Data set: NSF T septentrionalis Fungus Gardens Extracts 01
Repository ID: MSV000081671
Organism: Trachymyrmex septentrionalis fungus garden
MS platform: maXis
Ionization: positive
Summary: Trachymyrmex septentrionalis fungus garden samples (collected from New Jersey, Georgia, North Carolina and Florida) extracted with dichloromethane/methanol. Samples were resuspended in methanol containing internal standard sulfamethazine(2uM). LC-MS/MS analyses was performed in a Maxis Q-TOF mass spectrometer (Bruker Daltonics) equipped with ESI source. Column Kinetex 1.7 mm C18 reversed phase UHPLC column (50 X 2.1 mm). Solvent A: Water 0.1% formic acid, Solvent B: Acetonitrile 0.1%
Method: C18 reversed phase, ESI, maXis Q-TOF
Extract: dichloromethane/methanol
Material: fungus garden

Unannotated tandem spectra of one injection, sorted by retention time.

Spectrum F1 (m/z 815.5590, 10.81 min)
++++ (over 50%): 601.5169, 236.0296 | +++ (20 to 50%): 602.5273 | ++ (5 to 20%): 603.5311, 599.4941, 237.0310, 238.0404, 263.2313, 468.2798, 561.4089, 218.0816 | + (up to 5%): 576.5016, 246.2305, 577.5310, 578.5134, 264.2363, 604.5294, 310.0590

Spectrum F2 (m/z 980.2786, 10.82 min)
++++ (over 50%): 299.0622, 355.0696, 429.0883 | +++ (20 to 50%): 239.0926, 359.0281, 225.0406, 281.0504, 415.0342, 503.1001, 295.0970, 416.0333, 356.0684 | ++ (5 to 20%): 360.0375, 300.0603, 341.0150, 430.0883, 505.1128, 418.9963

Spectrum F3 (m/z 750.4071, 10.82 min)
++++ (over 50%): 709.3798 | +++ (20 to 50%): 710.3836, 711.3838 | ++ (5 to 20%): 712.3837 | + (up to 5%): 691.4764

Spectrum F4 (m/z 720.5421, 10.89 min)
++++ (over 50%): 720.5406 | +++ (20 to 50%): 608.4178, 579.3608, 706.5114, 453.2162, 609.4329, 577.5258 | ++ (5 to 20%): 600.4998, 705.4963, 580.3677, 548.4952, 362.1496, 183.0820, 496.2943, 718.4742, 301.2874, 662.6181, 381.2033

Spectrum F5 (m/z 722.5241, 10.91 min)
++++ (over 50%): 720.5422 | +++ (20 to 50%): 705.5029, 579.3701, 583.4845, 453.2269, 599.4809, 296.1781, 215.1619, 706.4901, 608.4096, 609.4099, 327.0981, 720.6120 | ++ (5 to 20%): 337.1677, 551.3240, 625.5554, 646.4410, 298.2998

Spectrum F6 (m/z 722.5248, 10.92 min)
++++ (over 50%): 705.4999, 720.5394, 579.3591 | +++ (20 to 50%): 608.4172, 453.2193, 277.1625, 580.3618, 703.4850, 706.4933, 720.6160, 454.2255, 564.3775, 295.1765, 583.4846 | ++ (5 to 20%): 198.1341, 599.5329, 610.3873, 623.4891

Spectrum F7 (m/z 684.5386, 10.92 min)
++++ (over 50%): 239.0562 | +++ (20 to 50%): 221.0443 | ++ (5 to 20%): 295.1169, 195.0638, 347.1831, 180.1083, 496.2823, 383.1436, 241.0728, 564.5064, 552.3374, 383.3725, 246.0286, 356.1782, 664.4421, 436.0611, 563.5016, 681.5355

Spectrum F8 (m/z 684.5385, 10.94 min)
++++ (over 50%): 239.0556 | +++ (20 to 50%): 617.5220, 221.0445 | ++ (5 to 20%): 240.0528, 257.0639, 684.5379, 470.2761, 527.2859, 241.0556, 469.2731, 184.0765, 382.2164, 367.1777, 500.2773, 229.0735, 195.0579, 262.1154, 618.5305

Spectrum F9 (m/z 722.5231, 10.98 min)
++++ (over 50%): 705.5048, 579.3545, 706.5073 | +++ (20 to 50%): 580.3653, 453.2247, 707.5054, 720.5841, 583.3327, 681.4465, 720.5347, 703.4683 | ++ (5 to 20%): 642.4337, 602.5207, 622.4929, 277.1632, 719.5883, 581.3612, 327.0710

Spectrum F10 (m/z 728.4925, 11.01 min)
++++ (over 50%): 728.4836 | ++ (5 to 20%): 707.5020, 362.2899, 583.4617, 419.2339, 445.2612, 726.5146, 363.1703, 661.0123, 691.6960, 725.6632, 722.7823, 662.4507, 354.1456, 581.3594, 190.9008, 570.3851, 685.4528

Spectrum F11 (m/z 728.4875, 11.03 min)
++++ (over 50%): 728.4832 | +++ (20 to 50%): 725.4562 | ++ (5 to 20%): 446.2713, 200.0568, 449.3040, 302.2182, 221.1233, 681.4304, 579.0125, 386.2244, 579.3416, 726.4975, 535.3412, 589.6101, 708.6724, 439.2230, 516.2056, 363.1898

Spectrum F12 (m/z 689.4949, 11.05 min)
++++ (over 50%): 689.4969 | +++ (20 to 50%): 577.3685, 241.0695 | ++ (5 to 20%): 195.0661, 223.0622, 578.3726, 575.5058, 465.2417, 239.0547, 565.3401, 579.3884, 242.0819, 231.1965, 221.0465 | + (up to 5%): 182.1492, 278.2293, 685.9976, 686.4203

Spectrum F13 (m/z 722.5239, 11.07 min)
++++ (over 50%): 705.5001 | +++ (20 to 50%): 706.5031, 579.3550, 580.3604 | ++ (5 to 20%): 453.2171, 707.5002, 581.3599, 327.0768, 378.1999 | + (up to 5%): 454.2191, 351.3427, 184.0750, 661.4516, 703.4988, 577.3579, 704.4922, 719.5999, 338.2506

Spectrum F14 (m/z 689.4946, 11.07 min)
++++ (over 50%): 689.4996 | +++ (20 to 50%): 577.3702 | ++ (5 to 20%): 241.0633, 686.4218, 580.3765, 223.0587, 565.3461, 198.0853, 197.0932, 335.2928, 242.0658, 466.2597, 465.2650, 331.1941, 291.1193, 559.4634, 403.2435, 685.4241

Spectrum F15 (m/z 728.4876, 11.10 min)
++++ (over 50%): 728.4856 | ++ (5 to 20%): 708.5056, 377.2482, 726.4627, 337.2693, 339.2268, 295.2656, 726.0634, 297.2064, 584.4624, 301.2535, 328.1512, 684.4268, 281.0681, 686.6518, 725.4679, 275.0537, 447.3205

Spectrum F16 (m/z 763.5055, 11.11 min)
++++ (over 50%): 184.0728, 621.4832, 301.0572, 359.0258, 281.0485, 705.5013, 300.0652, 299.0587, 415.0363 | +++ (20 to 50%): 417.0357, 357.0661, 579.3572, 599.5063, 343.0151, 639.4890, 225.0426, 302.0602, 355.0789

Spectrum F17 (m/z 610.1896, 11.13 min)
++++ (over 50%): 355.0696, 285.0073, 299.0631, 239.0972, 356.0749 | +++ (20 to 50%): 286.0107, 300.0598, 419.9937, 415.0282, 221.0794, 489.0626, 400.9763, 401.9862, 357.0655, 211.1383, 287.0058 | ++ (5 to 20%): 418.9920, 268.9899

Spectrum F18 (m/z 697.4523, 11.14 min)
++++ (over 50%): 639.4923 | +++ (20 to 50%): 640.5041 | ++ (5 to 20%): 695.4544, 576.4871, 264.2661, 244.1170, 641.5028, 392.2708, 413.2151, 359.2554, 287.2372, 565.3300, 575.5085, 598.5071, 638.5137, 637.5422, 267.1719, 397.3425

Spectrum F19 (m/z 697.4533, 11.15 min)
++++ (over 50%): 639.4927 | +++ (20 to 50%): 640.4934, 597.4983, 575.4977, 641.4933 | ++ (5 to 20%): 576.4931, 639.5483, 642.5030, 600.5268, 243.0613, 419.3593, 561.4854, 191.1004, 445.3540, 289.2393, 631.4854, 342.0237, 362.2286

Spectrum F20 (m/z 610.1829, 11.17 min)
++++ (over 50%): 355.0691, 299.0622, 285.0092 | +++ (20 to 50%): 356.0712, 239.0951, 418.9948, 400.9840, 266.9979, 357.0678, 300.0628 | ++ (5 to 20%): 415.0329, 303.0184, 221.0852, 281.0535, 286.0087, 373.0777, 419.9940, 240.0964

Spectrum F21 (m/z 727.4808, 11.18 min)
++++ (over 50%): 727.4788 | ++ (5 to 20%): 707.5196, 580.3670, 706.5082 | + (up to 5%): 725.4688, 581.3657, 579.3610, 237.1120, 455.3727, 561.4987, 454.2314, 560.4631, 708.5165, 495.2661, 503.3212, 589.5577, 637.9384, 682.4389

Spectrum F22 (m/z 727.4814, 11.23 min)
++++ (over 50%): 727.4827 | ++ (5 to 20%): 707.5034 | + (up to 5%): 706.5018, 580.3635, 725.4780, 708.4996, 579.3602, 583.4674, 685.4332, 581.3707, 328.0784, 561.4981, 392.1848, 454.2293, 584.4007, 696.6320, 365.2051, 708.7100

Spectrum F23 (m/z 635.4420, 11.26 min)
++++ (over 50%): 635.4430 | +++ (20 to 50%): 175.0110, 351.3548, 297.1741, 369.3447, 243.1356 | ++ (5 to 20%): 451.2873, 287.2318, 464.1292, 269.0616, 345.2290, 563.3469, 578.3593, 620.4379, 308.2849, 405.2126, 503.2022, 589.4020

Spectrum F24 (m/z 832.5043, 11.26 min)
++++ (over 50%): 832.5051 | ++ (5 to 20%): 372.1130, 777.5940, 576.2639, 588.2349, 215.2510, 415.0239, 360.0315, 503.8833, 489.0602, 172.1203, 439.2287, 601.4722, 661.1098, 590.5210, 577.2471, 356.0583, 739.4023

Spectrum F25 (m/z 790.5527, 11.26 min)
++++ (over 50%): 576.5049, 575.5049 | +++ (20 to 50%): 184.0740 | ++ (5 to 20%): 706.5222, 186.0854, 239.2388, 278.1952, 575.6299, 615.0256, 287.2217, 299.0661, 221.2276, 556.9824, 727.5251, 730.5577, 577.5154, 788.4051, 790.5440

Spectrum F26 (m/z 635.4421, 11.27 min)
++++ (over 50%): 635.4402 | +++ (20 to 50%): 536.3113, 175.0146 | ++ (5 to 20%): 291.2319, 633.4292, 620.4138, 253.1817, 534.2411, 633.4879, 279.2337, 510.9947, 334.1280, 428.3726, 579.3793, 443.3275, 453.2296, 509.2847, 243.1518

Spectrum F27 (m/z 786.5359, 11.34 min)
++++ (over 50%): 551.3293, 184.0753, 607.3898 | +++ (20 to 50%): 552.3338, 495.2615, 608.3931, 575.5088 | ++ (5 to 20%): 663.4493, 496.2654, 664.4633, 727.4977, 497.2696, 609.4160, 664.3126, 496.4825, 576.5184, 184.1149, 665.3192

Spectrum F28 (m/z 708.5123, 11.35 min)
++++ (over 50%): 551.3256, 607.3885, 495.2656 | +++ (20 to 50%): 552.3381, 608.4016, 663.4546, 496.2713 | ++ (5 to 20%): 579.3574, 664.4535, 705.5074, 553.3498, 580.3653, 687.4143, 647.4282, 497.2604, 689.4482, 663.6575, 559.5514

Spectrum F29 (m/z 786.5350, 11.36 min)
++++ (over 50%): 551.3295, 607.3950, 184.0766, 663.4598 | +++ (20 to 50%): 552.3335, 495.2683, 608.4011, 575.5038 | ++ (5 to 20%): 576.5150, 496.2817, 784.5948, 609.4000, 439.2054, 784.4810, 185.0691, 520.3815, 497.2728, 600.4823

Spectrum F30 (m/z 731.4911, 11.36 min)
++++ (over 50%): 687.4436, 728.4899, 686.4435, 729.4986 | +++ (20 to 50%): 727.4855, 647.4184, 720.3890, 551.3279, 607.3866 | ++ (5 to 20%): 663.4449, 688.4385, 495.2704, 722.3894, 664.3340, 648.4234, 721.3693, 552.3284, 333.2125

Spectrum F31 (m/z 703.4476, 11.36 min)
++++ (over 50%): 685.4389 | +++ (20 to 50%): 579.3647, 686.4406, 687.4330 | ++ (5 to 20%): 453.2118, 327.0781, 495.2669, 285.0036 | + (up to 5%): 701.4239, 226.2224, 356.0663, 580.3696, 607.3953, 701.0145, 223.0617, 377.1831

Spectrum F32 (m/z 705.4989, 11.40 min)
++++ (over 50%): 579.3593, 551.3290, 705.4941 | +++ (20 to 50%): 685.4276, 607.3910, 453.2229, 495.2630, 580.3597, 686.4406 | ++ (5 to 20%): 552.3343, 496.2655, 608.3917, 663.4561, 664.4579, 327.0760, 454.2267, 687.4563, 328.0789

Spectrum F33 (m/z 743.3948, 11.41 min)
++++ (over 50%): 685.4415 | +++ (20 to 50%): 741.4982 | ++ (5 to 20%): 551.3333, 687.4388, 599.4979, 463.2813, 600.5084, 686.4382, 551.3705, 215.2260, 226.0258, 189.1700, 663.4435, 495.2716, 703.4349, 685.5244, 687.7311, 263.2353

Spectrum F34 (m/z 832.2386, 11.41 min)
++++ (over 50%): 355.0690, 299.0608 | +++ (20 to 50%): 429.0911, 356.0682, 360.0320, 281.0503, 283.0472, 341.0169 | ++ (5 to 20%): 359.0319, 358.0667, 286.0060, 173.0826, 344.9823, 430.0970, 236.0321, 415.0500, 301.0596, 357.0648

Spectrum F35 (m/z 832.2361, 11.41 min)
++++ (over 50%): 355.0710, 299.0628 | +++ (20 to 50%): 356.0688, 239.0945, 281.0483 | ++ (5 to 20%): 415.0348, 285.0076, 418.9929, 300.0561, 416.0367, 359.0288, 357.0632, 373.0781, 301.0588, 417.0317, 430.0882, 429.0869, 431.0881

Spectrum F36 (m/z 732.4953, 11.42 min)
++++ (over 50%): 729.4856, 728.4778, 730.4943 | +++ (20 to 50%): 495.2636 | ++ (5 to 20%): 551.3209, 728.5312, 727.4666, 607.4025, 185.0099, 339.6599, 445.2897, 335.2227, 264.2600, 293.1147, 719.5144, 679.3357, 475.2750, 713.5452

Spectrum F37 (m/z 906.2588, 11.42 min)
++++ (over 50%): 359.0255, 299.0612, 429.0871, 356.0698, 355.0673 | +++ (20 to 50%): 416.0374, 239.0960, 225.0440, 245.0994, 415.0348, 430.0918, 285.0094, 357.0689, 281.0538, 431.0817, 667.8209, 373.0715, 503.1266

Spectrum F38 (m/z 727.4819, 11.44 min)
++++ (over 50%): 727.4821 | ++ (5 to 20%): 685.4319, 706.5040, 686.4365 | + (up to 5%): 707.5045, 580.3719, 687.4470, 608.3869, 378.1911, 551.3239, 583.4637, 609.4075, 581.3572, 455.2473, 682.4395, 454.2130, 628.3665, 561.5017

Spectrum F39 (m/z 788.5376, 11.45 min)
++++ (over 50%): 727.4794, 575.5037 | +++ (20 to 50%): 184.0759, 239.2398, 185.0742, 728.4872, 608.3900, 552.3248 | ++ (5 to 20%): 186.0814, 663.4413, 409.2551, 506.3565, 729.5037, 740.4120, 579.3539, 551.3143, 166.1368, 607.3970

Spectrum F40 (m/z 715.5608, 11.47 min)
++++ (over 50%): 435.3221, 715.5638 | +++ (20 to 50%): 436.3238, 437.2036 | ++ (5 to 20%): 378.3249, 455.2396, 260.1144, 269.1030, 315.3054, 575.5012, 713.5725, 599.5017, 461.2083, 381.3408, 410.3294, 199.1447, 283.2651, 340.2910

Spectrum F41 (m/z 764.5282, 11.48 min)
++++ (over 50%): 705.4963 | +++ (20 to 50%): 706.5079, 599.4960, 580.3605, 727.4904, 184.0759 | ++ (5 to 20%): 579.3846, 622.4922, 621.4806, 466.3555, 760.6592, 719.4601, 707.0215, 380.2359, 400.2706, 351.7261, 703.5651, 707.5280

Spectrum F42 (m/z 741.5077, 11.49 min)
++++ (over 50%): 685.4174, 600.5285, 599.5137, 463.2750, 371.2412, 326.2152, 306.2707, 193.1962, 433.3015, 700.0304 | +++ (20 to 50%): 603.5198, 687.5750, 703.4263, 563.3698, 737.7613, 433.2398, 678.0175, 263.2351

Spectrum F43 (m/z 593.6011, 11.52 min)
++++ (over 50%): 310.3091 | +++ (20 to 50%): 311.3138 | ++ (5 to 20%): 309.3183, 240.9989, 310.6668, 338.3523, 219.2072, 271.1012, 327.3347, 295.2257, 590.5759, 590.3325, 591.4692, 505.2429 | + (up to 5%): 554.9710, 591.3475, 284.0576

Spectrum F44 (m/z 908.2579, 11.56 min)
++++ (over 50%): 355.0704, 239.0923, 429.0828 | +++ (20 to 50%): 356.0727, 357.0723, 241.0948, 299.0642, 359.0236, 341.0133, 400.9828, 361.0209, 225.0399, 431.0925, 415.0362, 373.0823 | ++ (5 to 20%): 343.0233, 417.0369, 342.0196

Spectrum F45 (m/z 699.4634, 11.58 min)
++++ (over 50%): 641.5101 | +++ (20 to 50%): 598.4854, 579.9688, 377.0340 | ++ (5 to 20%): 355.0713, 385.2013, 542.9860, 642.5280, 199.1485, 600.5232, 646.1264, 679.6422, 461.1652, 266.9913, 655.3165, 343.2863, 661.2697, 371.2486

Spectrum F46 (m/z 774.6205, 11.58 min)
++++ (over 50%): 706.6293 | +++ (20 to 50%): 641.5140, 715.5475, 258.0656 | ++ (5 to 20%): 769.5607, 707.6307, 285.0061, 269.1261, 223.0636, 728.6258, 708.6339, 399.3239, 184.0770, 772.5289, 741.4434, 282.0400, 493.3510, 355.0679

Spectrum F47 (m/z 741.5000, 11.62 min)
++++ (over 50%): 741.4984, 599.5045 | +++ (20 to 50%): 296.1735, 600.5053, 615.4792 | ++ (5 to 20%): 300.2915, 553.8641, 688.9939, 546.3782, 517.3257, 175.1308, 553.4036, 315.2322, 332.1590, 463.2758, 739.4908, 673.5589, 431.3152

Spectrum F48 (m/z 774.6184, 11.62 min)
++++ (over 50%): 706.6290 | ++ (5 to 20%): 707.6275, 227.0199, 641.5610, 509.3365, 708.6396, 590.3627, 772.5571, 548.2397, 643.5168, 342.0120, 375.0808, 380.3507, 580.4031, 667.6526, 601.1853, 641.5170, 771.4946

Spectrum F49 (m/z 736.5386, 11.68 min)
++++ (over 50%): 719.5175, 593.3738, 721.5393 | +++ (20 to 50%): 720.5287, 302.2359, 594.3760 | ++ (5 to 20%): 615.4893, 617.4945, 263.2350, 453.2292, 220.2174, 303.0372, 451.3173, 327.1989, 550.9375, 326.0133, 495.2560, 734.5590

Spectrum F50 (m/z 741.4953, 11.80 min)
++++ (over 50%): 741.4931 | +++ (20 to 50%): 599.4987 | ++ (5 to 20%): 720.5341, 683.3678, 673.5405, 696.4409, 594.3597, 575.5139, 469.3757, 739.6752, 722.5373, 263.2403, 653.0916, 326.3081, 595.4124, 539.3987, 721.5215, 455.2318

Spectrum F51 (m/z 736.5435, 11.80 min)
++++ (over 50%): 719.5130, 593.3717 | +++ (20 to 50%): 720.5216, 721.5203, 579.3528 | ++ (5 to 20%): 327.0753, 319.2603, 453.2134, 368.3537, 573.4875, 592.3694, 464.2645, 599.5176, 454.2219, 594.3895, 580.3755, 565.5251, 447.2848

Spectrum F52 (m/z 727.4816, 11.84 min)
++++ (over 50%): 727.4786 | +++ (20 to 50%): 685.4273, 264.2633 | ++ (5 to 20%): 627.5327, 282.2941, 674.6727, 284.1765, 301.1735, 447.3207, 364.2980, 643.4058, 213.0901, 625.5453, 456.2254, 725.3478, 612.2081, 412.2886, 681.4364

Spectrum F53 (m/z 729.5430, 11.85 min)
++++ (over 50%): 729.5477 | +++ (20 to 50%): 727.4774 | ++ (5 to 20%): 727.5613, 686.4304, 568.4977, 269.1418, 301.2877, 590.5087, 264.2763, 380.3482, 311.3223, 432.2889, 644.4720 | + (up to 5%): 283.3011, 711.5424, 338.1715, 402.3378, 727.6047

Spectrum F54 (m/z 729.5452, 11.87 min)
++++ (over 50%): 729.5413 | +++ (20 to 50%): 727.4951 | ++ (5 to 20%): 686.4329, 607.3904 | + (up to 5%): 685.4320, 726.3273, 711.5153, 300.2881, 508.0362, 674.6479, 712.5266, 726.6995, 671.2666, 711.6512, 468.3123

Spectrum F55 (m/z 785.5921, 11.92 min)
++++ (over 50%): 184.0746 | +++ (20 to 50%): 185.0715 | ++ (5 to 20%): 783.1656, 727.5596, 575.5060, 730.0142, 759.8410, 208.0014, 721.5543, 600.4846, 505.2537, 307.2694, 415.2279, 401.3250, 602.5377, 733.3376, 590.2237, 724.5063

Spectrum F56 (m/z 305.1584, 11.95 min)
++++ (over 50%): 303.1361, 212.2393, 258.8820 | +++ (20 to 50%): 193.8828, 303.1953, 267.1487

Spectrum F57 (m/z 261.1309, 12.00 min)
++++ (over 50%): 261.1312 | ++ (5 to 20%): 222.1230, 206.1121, 212.8772, 218.1557, 167.0738, 173.1097 | + (up to 5%): 202.1311, 188.1205, 203.1124

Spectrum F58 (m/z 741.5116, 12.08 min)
++++ (over 50%): 599.4974 | +++ (20 to 50%): 600.5118 | ++ (5 to 20%): 601.4999, 306.2783, 603.5244, 239.0573, 263.2383, 739.4326, 337.2753 | + (up to 5%): 461.1991, 245.2222, 598.4893, 190.0594, 599.4477, 673.3427, 240.0575, 604.5365

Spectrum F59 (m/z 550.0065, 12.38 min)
++++ (over 50%): 437.8203, 460.7748, 494.2491, 400.7272, 425.8709, 487.0519, 401.4174, 267.9938, 497.4967, 475.4340, 390.2506, 299.9305, 501.7158, 406.7802, 424.9341, 344.1951, 389.7472, 380.2917

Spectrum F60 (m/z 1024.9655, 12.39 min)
++++ (over 50%): 1001.9405 | +++ (20 to 50%): 983.9468, 1003.9182, 1017.0451, 985.9407, 1005.9955, 781.7582 | ++ (5 to 20%): 1002.9296, 486.8018, 922.0164, 845.6469, 312.9383, 207.8943, 210.9690, 233.0159, 851.4745, 483.1555, 807.8968

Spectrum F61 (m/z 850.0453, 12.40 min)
++++ (over 50%): 807.9966 | ++ (5 to 20%): 675.9725, 809.0024, 535.1246, 686.6103, 212.9644, 688.5785, 698.1996, 439.1871, 708.8502, 618.2628, 678.1186, 805.6363, 232.9229, 591.1164, 792.5151, 318.8714, 269.9587

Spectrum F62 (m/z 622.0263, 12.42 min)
++++ (over 50%): 622.0259 | +++ (20 to 50%): 558.0153 | ++ (5 to 20%): 271.0988, 367.8434, 236.9314, 539.9999, 221.0841, 340.7857, 417.0497, 530.7128, 415.9703, 316.9289, 592.2070, 383.8343, 290.9283, 475.9953, 379.9651, 121.9830

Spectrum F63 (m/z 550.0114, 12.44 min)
++++ (over 50%): 450.2259, 457.2302, 459.8375, 453.2731, 424.4680, 360.2774, 399.3289, 478.7132, 452.9285, 313.2057, 517.6923, 204.9016, 446.3979, 408.6897, 336.1669, 320.8011, 448.7913, 430.7576

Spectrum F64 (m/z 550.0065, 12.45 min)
++++ (over 50%): 233.0827, 407.2116, 312.7888, 463.2901, 377.7780, 258.1490, 501.2926, 298.1963, 352.3358, 494.4422, 466.1988, 268.9642, 495.9128, 464.8700, 339.9417, 440.7906, 492.1850, 296.7911

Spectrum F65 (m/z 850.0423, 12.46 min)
++++ (over 50%): 807.9941 | +++ (20 to 50%): 600.7038 | ++ (5 to 20%): 643.0679, 832.5659, 702.1868, 726.3257, 716.7350, 466.7989, 673.0590, 701.8052, 647.1788, 765.6456, 383.1587, 751.6953, 653.7086, 703.1113, 549.5780, 513.7728

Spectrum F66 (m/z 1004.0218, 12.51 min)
++++ (over 50%): 943.9954 | ++ (5 to 20%): 945.0248, 622.0284, 892.4741, 622.1707, 527.8185, 557.3478, 618.6988, 696.6979, 384.2154, 317.9012, 765.5355, 870.8839, 819.0853, 463.8806, 713.8414, 761.5764, 944.9731

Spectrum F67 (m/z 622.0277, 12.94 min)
++++ (over 50%): 622.0280 | ++ (5 to 20%): 393.9793, 540.0027, 270.9370, 567.4627, 558.0279, 267.9605, 477.9966, 586.3690, 383.9064, 334.9423, 403.8738, 511.7710, 390.8286, 468.9181, 455.9951, 381.8579, 351.9582

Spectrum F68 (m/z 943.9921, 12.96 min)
++++ (over 50%): 944.0015 | ++ (5 to 20%): 758.5592, 776.6666, 619.0124, 771.6935, 618.1753, 639.5044, 779.8258, 837.7114, 819.2717, 755.5605, 664.9522, 478.7721, 583.2192, 864.5284, 748.7010, 831.6214, 935.1524

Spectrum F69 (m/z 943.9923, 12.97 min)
++++ (over 50%): 943.9969 | ++ (5 to 20%): 756.9069, 327.0603, 661.7202, 743.8273, 794.7090, 623.6937, 753.8546, 589.7947, 282.0401, 689.3075, 722.5032, 506.6548, 767.8610, 725.8138, 513.7291 | + (up to 5%): 755.6877, 664.9497

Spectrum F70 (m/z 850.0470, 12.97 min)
++++ (over 50%): 807.9943 | ++ (5 to 20%): 506.2935, 608.2780, 383.8029, 632.4792, 756.6845, 343.1964, 754.3608, 612.7314, 543.8112, 547.7071, 807.9083, 526.8576, 809.0276, 564.8550 | + (up to 5%): 415.7594, 610.7469, 649.1031

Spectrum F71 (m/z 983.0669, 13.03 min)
++++ (over 50%): 922.0123 | +++ (20 to 50%): 616.8695, 244.0401, 665.3240 | ++ (5 to 20%): 640.8573, 624.2306, 689.6523, 922.2063, 626.6553, 922.9875, 529.0192, 744.7741, 745.8381, 430.0856, 712.6104, 694.1821, 701.0804, 715.8061

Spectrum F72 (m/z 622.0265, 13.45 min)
++++ (over 50%): 622.0280 | ++ (5 to 20%): 450.9372, 539.9983, 360.9185, 418.1177, 262.1766, 415.3581, 448.8116, 488.8276, 593.9827, 577.8451, 262.1149, 540.8375, 607.1349, 341.0701 | + (up to 5%): 567.8508, 533.8636

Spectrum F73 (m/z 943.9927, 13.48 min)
++++ (over 50%): 943.9819 | +++ (20 to 50%): 726.7120 | ++ (5 to 20%): 431.8260, 826.7462, 615.8669, 718.7048, 470.8138, 902.0028, 644.9680, 781.1582, 776.7880, 664.3358, 685.0087, 825.2994, 907.5573, 528.9917, 699.2502, 869.8235

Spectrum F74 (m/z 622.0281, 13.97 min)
++++ (over 50%): 622.0260 | ++ (5 to 20%): 406.4415, 540.0143, 278.9243, 540.0513, 289.9386, 413.9741, 602.0208, 445.9184, 336.9311, 426.8948, 475.9896, 541.0091, 499.9109, 345.9558, 471.0904, 488.2647, 511.5108

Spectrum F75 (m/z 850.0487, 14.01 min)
++++ (over 50%): 807.9881 | ++ (5 to 20%): 404.8732, 411.0071, 252.9384, 679.8192, 808.9952, 386.9460, 544.7759, 650.7086, 655.9863, 497.0202, 661.8521, 613.2396, 723.1207, 671.3522, 714.8292, 701.9661, 642.6856
